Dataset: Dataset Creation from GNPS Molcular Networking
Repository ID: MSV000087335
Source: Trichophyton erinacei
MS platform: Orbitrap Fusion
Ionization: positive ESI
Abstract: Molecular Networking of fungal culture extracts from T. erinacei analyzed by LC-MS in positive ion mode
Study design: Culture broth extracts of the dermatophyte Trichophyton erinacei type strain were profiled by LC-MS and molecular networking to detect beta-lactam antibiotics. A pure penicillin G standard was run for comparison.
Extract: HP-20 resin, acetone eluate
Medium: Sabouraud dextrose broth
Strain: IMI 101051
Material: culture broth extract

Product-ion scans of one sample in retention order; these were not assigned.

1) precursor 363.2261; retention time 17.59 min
345.198	100
251.151	96
346.161	29
291.066	16
252.077	13
275.179	12
267.041	6
265.086	3
225.075	3
292.084	2
276.097	2

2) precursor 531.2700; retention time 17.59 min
513.310	100
514.303	45
512.167	21
502.168	12
503.270	12
515.257	11
485.223	9
487.216	9
347.243	7
495.362	7
359.332	7
486.205	6
432.682	5
289.147	5
504.223	5
249.085	5
277.049	4
443.172	4
263.142	3
494.296	3
426.123	3
333.287	3
489.264	3
425.171	3
444.281	3
522.168	3
348.997	3
389.466	3
459.882	2
345.194	2
488.235	2
412.291	2
346.150	2
476.343	2
218.998	2
207.129	2

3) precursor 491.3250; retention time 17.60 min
473.356	100
455.310	53
437.361	20
472.311	8
474.185	5
419.347	5
307.256	5
325.107	4
201.139	2
331.230	2

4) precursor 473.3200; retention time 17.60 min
455.322	100
437.286	45
456.273	14
419.284	8
438.225	5
289.266	4
369.270	4
279.244	4
201.128	3
351.227	3
331.234	3
454.333	3
193.238	3

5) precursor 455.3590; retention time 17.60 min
437.366	100
438.285	20
419.233	19
201.159	17
369.261	13
297.172	5
159.039	5
420.356	5
351.173	5
233.110	5
357.241	3
223.127	3
315.193	3
313.287	3
199.066	3
231.188	3
253.210	3
193.035	3
279.320	2
370.300	2
261.258	2
331.244	2
311.174	2
303.214	2
227.163	2
273.235	2
245.278	2
235.237	2
202.202	2
329.174	2
439.023	2

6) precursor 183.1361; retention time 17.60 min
138.184	100
155.162	99
127.096	14
156.166	6
69.975	5

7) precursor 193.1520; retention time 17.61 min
175.093	100
105.013	38
165.097	35
166.151	32
107.052	27
69.967	24
152.077	23
133.063	16
149.190	12
119.130	11
150.114	10
95.134	8
109.129	7
164.111	6
151.027	6
187.150	6
146.994	5
188.134	5
81.097	4
123.932	4
120.912	3
122.947	3
98.007	3

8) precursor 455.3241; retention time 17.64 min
437.372	100
419.323	21
426.126	18
438.317	18
410.159	13
369.322	10
290.927	9
420.200	7
427.231	6
351.246	5
297.257	5
409.185	4
201.191	4
263.140	4
309.108	4
395.275	3
428.127	3
333.248	3
161.079	3
233.117	3
163.055	3
401.306	3
159.100	3
377.281	3
223.159	3
247.113	2
315.205	2
279.107	2
436.278	2
145.037	2
199.088	2
254.016	2
215.214	2
399.275	2
231.223	2
261.057	2

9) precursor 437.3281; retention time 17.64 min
419.298	100
201.225	47
420.228	38
199.252	17
351.251	16
159.115	15
297.104	13
333.207	9
277.213	9
203.161	8
325.091	8
243.178	8
279.193	7
215.219	7
377.297	6
200.248	6
253.054	6
394.273	6
225.183	5
401.414	5
298.306	5
239.250	5
291.028	5
213.214	4
349.225	4
187.063	4
393.130	4
202.117	4
211.036	4
141.981	4
157.199	4
409.168	4
183.084	4
381.233	4
231.229	4
251.198	4

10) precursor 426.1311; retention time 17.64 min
261.063	100
380.170	64
291.066	39
279.065	37
233.053	28
408.126	13
263.016	10
261.872	10
381.262	8
409.089	8
314.187	4
280.151	4
233.837	4
383.272	4
384.124	3
310.057	3
341.285	3
385.173	3
235.057	3
205.133	2
250.960	2
316.043	2
309.162	2

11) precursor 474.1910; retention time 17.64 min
426.141	100
456.171	60
455.304	44
427.115	33
309.084	32
428.107	26
437.306	18
457.095	16
327.091	16
438.227	12
429.119	8
310.058	5
279.034	4
261.145	4
281.067	4
328.012	4
291.095	3
457.893	3
419.323	2
410.101	2
387.456	2
430.112	2

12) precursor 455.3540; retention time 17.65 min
437.302	100
438.337	21
419.330	17
201.179	11
426.141	10
369.180	8
410.181	4
261.044	4
199.229	4
263.201	3
370.160	3
279.167	3
217.162	3
334.347	3
367.391	3
333.157	2
211.025	2
187.112	2
233.081	2
351.332	2
202.171	2
315.348	2
309.129	2
267.251	2
185.010	2
